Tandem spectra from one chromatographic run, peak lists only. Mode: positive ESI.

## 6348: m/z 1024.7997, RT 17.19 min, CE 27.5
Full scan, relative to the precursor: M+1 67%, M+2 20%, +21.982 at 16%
[(86.096,6.43%) (91.949,9.19%) (91.955,8.11%) (184.074,100.00%) (186.218,4.75%) (199.251,5.40%) (388.917,4.59%)]

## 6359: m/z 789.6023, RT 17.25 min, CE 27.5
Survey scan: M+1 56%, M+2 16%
[(57.071,2.27%) (71.086,2.91%) (91.949,5.98%) (91.955,4.17%) (95.086,2.88%) (132.917,2.81%) (156.082,2.49%) (184.074,100.00%) (185.078,10.33%) (221.282,2.24%) (351.230,6.89%) (439.379,6.23%) (461.363,4.35%) (567.439,2.81%) (589.425,8.86%) (683.845,2.80%) (789.600,22.69%)]

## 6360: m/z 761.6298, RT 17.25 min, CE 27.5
[(57.070,2.44%) (91.950,7.15%) (91.955,2.61%) (95.086,2.97%) (143.153,2.75%) (184.074,100.00%) (185.077,15.33%) (439.377,3.28%) (517.217,2.89%) (561.449,3.83%) (761.629,14.95%)]

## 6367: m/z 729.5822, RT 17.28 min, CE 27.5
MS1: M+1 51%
[(66.973,6.12%) (91.951,31.98%) (175.811,6.29%) (361.236,100.00%) (403.653,8.67%) (415.921,7.19%) (729.583,66.31%)]

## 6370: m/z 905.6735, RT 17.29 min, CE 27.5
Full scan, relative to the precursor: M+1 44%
[(86.097,26.71%) (91.951,38.70%) (124.060,10.68%) (146.983,19.25%) (184.074,11.61%) (254.839,12.74%) (416.216,13.89%) (637.209,12.60%) (654.618,100.00%) (778.610,78.66%)]

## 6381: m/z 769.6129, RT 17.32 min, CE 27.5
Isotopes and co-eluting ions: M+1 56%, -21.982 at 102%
[(53.906,2.35%) (67.945,2.75%) (91.948,5.25%) (91.954,9.67%) (166.914,3.56%) (182.016,3.16%) (546.565,4.28%) (769.614,100.00%)]

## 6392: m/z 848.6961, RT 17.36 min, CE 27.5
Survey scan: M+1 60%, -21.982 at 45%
[(91.954,27.88%) (123.008,9.42%) (160.065,8.75%) (184.073,12.49%) (355.372,8.83%) (613.715,10.29%) (630.249,9.71%) (736.427,9.11%) (848.697,100.00%)]

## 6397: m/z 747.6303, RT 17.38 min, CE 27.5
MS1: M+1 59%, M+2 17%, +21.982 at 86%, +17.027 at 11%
[(63.892,14.33%) (91.948,33.45%) (91.954,25.51%) (112.981,14.42%) (184.074,14.61%) (233.118,100.00%) (282.280,15.76%) (502.348,16.24%)]

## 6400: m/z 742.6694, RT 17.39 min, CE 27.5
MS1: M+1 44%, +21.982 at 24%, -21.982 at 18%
[(67.025,9.28%) (67.987,10.58%) (91.951,50.88%) (161.144,12.96%) (542.492,16.65%) (742.675,100.00%)]

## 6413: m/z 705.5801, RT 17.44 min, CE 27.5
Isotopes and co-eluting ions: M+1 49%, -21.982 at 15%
[(78.939,7.81%) (91.949,23.05%) (91.955,17.44%) (120.906,8.08%) (149.914,8.39%) (283.811,8.42%) (561.311,10.85%) (641.579,8.72%) (705.583,100.00%)]

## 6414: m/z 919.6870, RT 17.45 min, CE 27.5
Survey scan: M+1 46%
[(63.966,7.57%) (86.097,24.79%) (91.952,30.32%) (112.048,9.76%) (146.982,14.38%) (159.166,8.59%) (182.080,9.92%) (197.790,6.80%) (285.993,10.33%) (668.634,100.00%) (792.635,38.01%) (851.691,11.10%) (860.018,9.58%)]

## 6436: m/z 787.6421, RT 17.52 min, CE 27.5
[(86.097,2.55%) (91.950,8.86%) (96.893,2.13%) (184.074,100.00%) (185.077,7.69%) (218.238,2.42%) (393.296,2.79%) (395.352,9.34%) (396.356,8.89%)]

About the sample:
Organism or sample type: Mus musculus
MS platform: Thermo Q Exactive Orbitrap
Sample: medium: linoleic acid-enriched diet; material: blood plasma; treatment: dimethyl fumarate; chromatography: Reversed phase; Thermo Acclaim C30 (150 x 2.1mm,3um); diet: LA; sample source: Plasma
Data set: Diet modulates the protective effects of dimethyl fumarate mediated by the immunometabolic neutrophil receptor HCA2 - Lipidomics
